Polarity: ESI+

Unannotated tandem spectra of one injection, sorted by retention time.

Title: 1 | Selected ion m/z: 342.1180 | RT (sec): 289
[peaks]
m/z 121.1020 (57) m/z 184.1146 (180) m/z 212.1052 (102) m/z 213.1083 (57) m/z 221.1171 (48)
m/z 233.0297 (43) m/z 240.0683 (83) m/z 251.0624 (59) m/z 255.0391 (45) m/z 258.0832 (83)
m/z 267.9788 (57) m/z 268.0981 (573) m/z 269.0992 (190) m/z 276.0946 (187) m/z 287.1695 (64)
m/z 294.1029 (85) m/z 298.0724 (48) m/z 314.0904 (222) m/z 316.0918 (55) m/z 319.0992 (92)
m/z 327.0464 (45) m/z 327.0865 (85) m/z 328.1040 (405) m/z 329.1125 (55) m/z 333.1147 (274)
m/z 333.3834 (48) m/z 334.0943 (71) m/z 342.1168 (999)

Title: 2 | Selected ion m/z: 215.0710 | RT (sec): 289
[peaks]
m/z 84.9971 (52) m/z 125.0196 (89) m/z 134.9964 (42) m/z 139.0535 (44) m/z 149.0003 (81)
m/z 149.9344 (39) m/z 157.1100 (64) m/z 162.1708 (89) m/z 167.0236 (42) m/z 167.0717 (49)
m/z 172.0376 (47) m/z 183.0094 (79) m/z 184.0858 (57) m/z 184.1108 (239) m/z 184.1492 (59)
m/z 186.0518 (81) m/z 192.9841 (42) m/z 193.0100 (59) m/z 201.0554 (74) m/z 204.0662 (281)
m/z 206.1422 (44) m/z 206.2505 (99) m/z 209.0436 (109) m/z 212.1048 (128) m/z 213.0728 (79)
m/z 213.1102 (57) m/z 215.0715 (999)

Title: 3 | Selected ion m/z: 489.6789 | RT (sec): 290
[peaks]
m/z 184.1129 (36) m/z 212.1068 (29) m/z 213.1094 (10) m/z 240.0688 (25) m/z 258.0813 (25)
m/z 268.0981 (186) m/z 269.1004 (39) m/z 276.0913 (34) m/z 280.0638 (11) m/z 286.1079 (8)
m/z 292.0853 (9) m/z 294.1007 (16) m/z 298.0749 (28) m/z 305.0827 (10) m/z 314.0872 (34)
m/z 316.0863 (41) m/z 319.0981 (36) m/z 328.1020 (102) m/z 329.1060 (12) m/z 333.1132 (130)
m/z 334.1053 (24) m/z 335.1069 (9) m/z 342.1179 (302) m/z 343.1197 (37) m/z 370.1004 (10)
m/z 388.1075 (25) m/z 487.0567 (22) m/z 489.6787 (999)

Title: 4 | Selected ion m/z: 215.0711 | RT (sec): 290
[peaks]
m/z 103.0087 (33) m/z 139.0234 (44) m/z 168.0838 (46) m/z 180.0744 (48) m/z 183.0362 (44)
m/z 183.1055 (44) m/z 184.0654 (58) m/z 184.1132 (156) m/z 185.1154 (58) m/z 187.7886 (33)
m/z 194.8279 (69) m/z 201.0495 (58) m/z 204.0620 (110) m/z 212.1066 (249) m/z 212.1494 (50)
m/z 215.0735 (999)

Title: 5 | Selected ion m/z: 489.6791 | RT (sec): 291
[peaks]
m/z 184.1130 (24) m/z 185.1178 (11) m/z 212.1090 (32) m/z 240.0697 (18) m/z 258.0812 (28)
m/z 268.0970 (204) m/z 269.1015 (40) m/z 276.0927 (42) m/z 280.0619 (9) m/z 294.1018 (17)
m/z 298.0753 (28) m/z 305.0857 (9) m/z 314.0872 (32) m/z 316.0862 (43) m/z 317.0905 (9)
m/z 319.1002 (30) m/z 328.1022 (103) m/z 329.1056 (9) m/z 333.1142 (133) m/z 334.1033 (29)
m/z 342.0684 (8) m/z 342.1173 (294) m/z 343.1229 (23) m/z 360.0784 (8) m/z 370.0966 (10)
m/z 388.1077 (27) m/z 487.0589 (19) m/z 489.6778 (999)

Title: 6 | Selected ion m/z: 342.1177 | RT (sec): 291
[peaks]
m/z 170.9965 (46) m/z 184.1116 (334) m/z 211.0398 (47) m/z 212.1049 (188) m/z 234.0227 (56)
m/z 240.2284 (51) m/z 251.1699 (53) m/z 256.0120 (81) m/z 258.0981 (74) m/z 268.0642 (60)
m/z 268.0970 (430) m/z 276.0988 (204) m/z 284.0589 (100) m/z 298.0705 (190) m/z 301.0781 (56)
m/z 305.0928 (53) m/z 314.0876 (128) m/z 315.0785 (53) m/z 316.0918 (151) m/z 319.0865 (60)
m/z 328.1044 (300) m/z 333.1121 (220) m/z 333.2877 (54) m/z 334.0992 (153) m/z 335.1074 (53)
m/z 339.1204 (72) m/z 339.6857 (58) m/z 342.1196 (999)

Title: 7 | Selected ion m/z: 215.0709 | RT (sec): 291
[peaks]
m/z 84.9930 (164) m/z 103.0071 (500) m/z 113.9671 (164) m/z 129.0749 (221) m/z 168.0807 (143)
m/z 174.9944 (200) m/z 184.1138 (920) m/z 185.1140 (171) m/z 200.0393 (364) m/z 200.1058 (214)
m/z 203.1010 (207) m/z 204.0645 (999) m/z 205.2531 (114) m/z 206.1608 (207) m/z 212.1080 (485)
m/z 213.0688 (364) m/z 213.1098 (143) m/z 215.0722 (778)

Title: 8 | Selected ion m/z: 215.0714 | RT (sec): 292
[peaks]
m/z 100.9452 (53) m/z 131.9261 (51) m/z 146.9971 (49) m/z 174.9919 (65) m/z 184.1115 (376)
m/z 184.1376 (49) m/z 190.0403 (82) m/z 192.9932 (89) m/z 197.0558 (85) m/z 200.0376 (89)
m/z 200.1884 (56) m/z 204.0654 (311) m/z 206.0702 (131) m/z 207.0825 (80) m/z 211.0128 (134)
m/z 212.1078 (174) m/z 213.0671 (49) m/z 215.0729 (999)

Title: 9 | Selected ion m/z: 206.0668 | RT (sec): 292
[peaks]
m/z 84.9597 (201) m/z 84.9969 (369) m/z 110.1052 (227) m/z 121.0168 (134) m/z 130.9962 (134)
m/z 152.0592 (134) m/z 159.1174 (134) m/z 163.0737 (185) m/z 170.0773 (243) m/z 184.1134 (437)
m/z 190.0518 (143) m/z 204.0646 (999) m/z 206.0632 (546)

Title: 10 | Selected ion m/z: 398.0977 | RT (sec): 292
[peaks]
m/z 133.9760 (201) m/z 151.9821 (170) m/z 159.0776 (201) m/z 168.1367 (220) m/z 231.9648 (195)
m/z 240.0243 (163) m/z 240.0869 (176) m/z 258.0854 (383) m/z 268.0316 (163) m/z 269.9332 (182)
m/z 271.0041 (195) m/z 276.0884 (207) m/z 287.8366 (245) m/z 292.0835 (239) m/z 294.1064 (333)
m/z 316.0552 (176) m/z 316.0906 (302) m/z 324.0597 (214) m/z 333.0955 (163) m/z 334.0982 (515)
m/z 335.0970 (163) m/z 336.1247 (609) m/z 338.1259 (220) m/z 363.0265 (163) m/z 377.0036 (201)
m/z 378.0191 (157) m/z 379.3033 (189) m/z 398.0941 (999)

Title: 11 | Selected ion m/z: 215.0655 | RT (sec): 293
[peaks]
m/z 147.9957 (160) m/z 174.9818 (160) m/z 187.0293 (168) m/z 196.0890 (130) m/z 212.1074 (336)
m/z 215.0694 (999)

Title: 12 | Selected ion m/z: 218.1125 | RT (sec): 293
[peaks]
m/z 184.1112 (999) m/z 194.0971 (109) m/z 204.0655 (583) m/z 206.0698 (156) m/z 212.1041 (398)
m/z 213.0685 (270) m/z 213.1175 (114) m/z 215.0696 (265)

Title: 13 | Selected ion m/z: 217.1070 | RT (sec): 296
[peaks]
m/z 91.0200 (118) m/z 93.0687 (62) m/z 111.0793 (76) m/z 128.9900 (104) m/z 160.9922 (66)
m/z 183.0214 (76) m/z 189.0167 (87) m/z 193.0022 (222) m/z 195.0289 (104) m/z 200.1047 (87)
m/z 200.1246 (76) m/z 201.0082 (76) m/z 211.0199 (62) m/z 213.0807 (132) m/z 215.0750 (205)
m/z 217.1043 (999)

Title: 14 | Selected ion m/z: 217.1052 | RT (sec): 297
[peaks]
m/z 140.9953 (63) m/z 151.9341 (57) m/z 155.0563 (104) m/z 165.0056 (86) m/z 174.9930 (98)
m/z 183.0463 (63) m/z 186.0133 (95) m/z 190.0798 (63) m/z 199.0955 (66) m/z 209.0316 (51)
m/z 215.0708 (152) m/z 217.1051 (999)

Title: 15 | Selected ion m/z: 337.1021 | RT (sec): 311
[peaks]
m/z 84.9574 (49) m/z 97.1017 (69) m/z 109.0630 (69) m/z 115.0051 (58) m/z 155.1102 (78)
m/z 168.8599 (60) m/z 185.0939 (63) m/z 207.0533 (46) m/z 217.0755 (52) m/z 258.8816 (66)
m/z 279.1018 (49) m/z 281.0294 (89) m/z 310.8996 (49) m/z 317.3067 (72) m/z 326.9081 (55)
m/z 335.1841 (179) m/z 335.2264 (46) m/z 337.1059 (999)

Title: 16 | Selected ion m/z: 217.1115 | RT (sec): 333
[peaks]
m/z 131.0021 (946) m/z 147.1020 (710) m/z 155.1085 (526) m/z 174.9886 (420) m/z 200.2240 (788)
m/z 201.0494 (999)

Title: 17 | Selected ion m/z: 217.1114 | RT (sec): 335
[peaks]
m/z 80.9484 (657) m/z 133.0827 (578) m/z 142.1270 (657) m/z 149.1160 (578) m/z 151.9399 (947)
m/z 152.9951 (657) m/z 163.0753 (578) m/z 174.9910 (578) m/z 175.0101 (762) m/z 177.0024 (999)
m/z 183.0166 (473) m/z 192.9982 (526) m/z 197.1550 (684)

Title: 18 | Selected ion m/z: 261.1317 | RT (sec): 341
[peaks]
m/z 100.9916 (75) m/z 134.0488 (137) m/z 175.9886 (116) m/z 183.0423 (75) m/z 211.0644 (123)
m/z 213.0994 (103) m/z 225.0327 (55) m/z 246.1540 (89) m/z 261.1319 (999)

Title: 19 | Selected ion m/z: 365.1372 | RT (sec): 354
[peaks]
m/z 84.9581 (90) m/z 154.0616 (59) m/z 183.8307 (59) m/z 259.9615 (90) m/z 270.0783 (76)
m/z 293.1145 (90) m/z 296.0054 (73) m/z 322.0141 (104) m/z 343.9348 (80) m/z 347.1982 (55)
m/z 348.8841 (83) m/z 365.1352 (999)

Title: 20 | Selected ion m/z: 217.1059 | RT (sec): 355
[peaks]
m/z 108.0263 (77) m/z 148.9608 (49) m/z 165.0689 (54) m/z 179.0216 (49) m/z 193.0098 (79)
m/z 201.1131 (49) m/z 207.0135 (59) m/z 209.0294 (49) m/z 217.1053 (999)

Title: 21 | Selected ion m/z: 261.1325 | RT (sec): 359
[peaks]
m/z 97.0639 (89) m/z 136.0596 (86) m/z 149.0037 (69) m/z 159.0246 (79) m/z 166.0252 (69)
m/z 169.0266 (58) m/z 169.0917 (69) m/z 170.1198 (100) m/z 171.0082 (117) m/z 192.0441 (62)
m/z 223.0598 (103) m/z 224.0477 (93) m/z 252.0769 (100) m/z 261.1319 (999)

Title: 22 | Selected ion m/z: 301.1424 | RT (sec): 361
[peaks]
m/z 113.0656 (68) m/z 131.0012 (75) m/z 141.0001 (64) m/z 147.0333 (115) m/z 153.1174 (64)
m/z 173.0260 (78) m/z 245.0788 (78) m/z 247.0316 (95) m/z 251.9896 (71) m/z 255.0353 (68)
m/z 266.1220 (71) m/z 275.0194 (58) m/z 281.0736 (68) m/z 283.1951 (71) m/z 297.0691 (64)
m/z 299.0444 (64) m/z 299.1490 (105) m/z 299.1842 (88) m/z 301.1432 (999)

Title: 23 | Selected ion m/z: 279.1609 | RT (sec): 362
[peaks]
m/z 121.0248 (117) m/z 141.1268 (57) m/z 149.0225 (999) m/z 150.0283 (293) m/z 159.0015 (72)
m/z 172.0198 (97) m/z 174.0242 (55) m/z 179.1033 (65) m/z 189.0597 (52) m/z 205.0618 (45)
m/z 205.0881 (57) m/z 219.1716 (42) m/z 220.1432 (65) m/z 223.1317 (55) m/z 229.0593 (47)
m/z 237.0345 (45) m/z 259.0210 (50)

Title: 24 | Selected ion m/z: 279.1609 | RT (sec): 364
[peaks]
m/z 119.0818 (55) m/z 121.0294 (181) m/z 149.0226 (999) m/z 150.0288 (93) m/z 151.0272 (99)
m/z 177.0092 (67) m/z 179.0377 (50) m/z 183.9749 (76) m/z 189.1547 (55) m/z 202.0731 (58)
m/z 205.0931 (61) m/z 206.0945 (87) m/z 223.0994 (82) m/z 233.1406 (96) m/z 240.9962 (58)

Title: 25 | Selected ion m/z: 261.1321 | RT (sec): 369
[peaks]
m/z 139.0492 (999) m/z 146.0500 (916) m/z 158.9988 (888) m/z 160.0869 (666) m/z 169.0712 (472)
m/z 189.0386 (472) m/z 192.9840 (666) m/z 196.9963 (555) m/z 201.0121 (694) m/z 208.9982 (694)
m/z 220.0572 (555) m/z 225.1120 (694) m/z 231.0414 (639) m/z 233.0649 (750) m/z 243.1320 (444)

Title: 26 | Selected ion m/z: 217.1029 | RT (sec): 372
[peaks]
m/z 74.9292 (78) m/z 100.1096 (81) m/z 193.0390 (104) m/z 207.0235 (94) m/z 217.1046 (999)

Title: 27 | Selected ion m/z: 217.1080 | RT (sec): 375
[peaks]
m/z 84.9606 (46) m/z 100.9939 (60) m/z 131.0047 (53) m/z 173.0140 (56) m/z 175.0074 (58)
m/z 182.8011 (79) m/z 187.1157 (70) m/z 199.0508 (88) m/z 201.0915 (49) m/z 203.1008 (81)
m/z 209.0079 (65) m/z 215.1067 (58) m/z 217.1053 (999)

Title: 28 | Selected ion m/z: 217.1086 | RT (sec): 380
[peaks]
m/z 120.9027 (552) m/z 125.0872 (500) m/z 131.0701 (710) m/z 135.9305 (788) m/z 151.9389 (447)
m/z 160.9908 (447) m/z 174.9980 (526) m/z 192.9998 (710) m/z 193.0219 (763) m/z 206.0296 (999)

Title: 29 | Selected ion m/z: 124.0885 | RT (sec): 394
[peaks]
m/z 101.9303 (77) m/z 116.9638 (77) m/z 124.0862 (999)

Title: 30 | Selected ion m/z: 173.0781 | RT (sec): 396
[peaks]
m/z 92.9001 (98) m/z 127.0574 (105) m/z 130.9389 (88) m/z 131.9318 (167) m/z 133.8704 (52)
m/z 149.9413 (65) m/z 161.0609 (82) m/z 164.0433 (85) m/z 173.0802 (999)
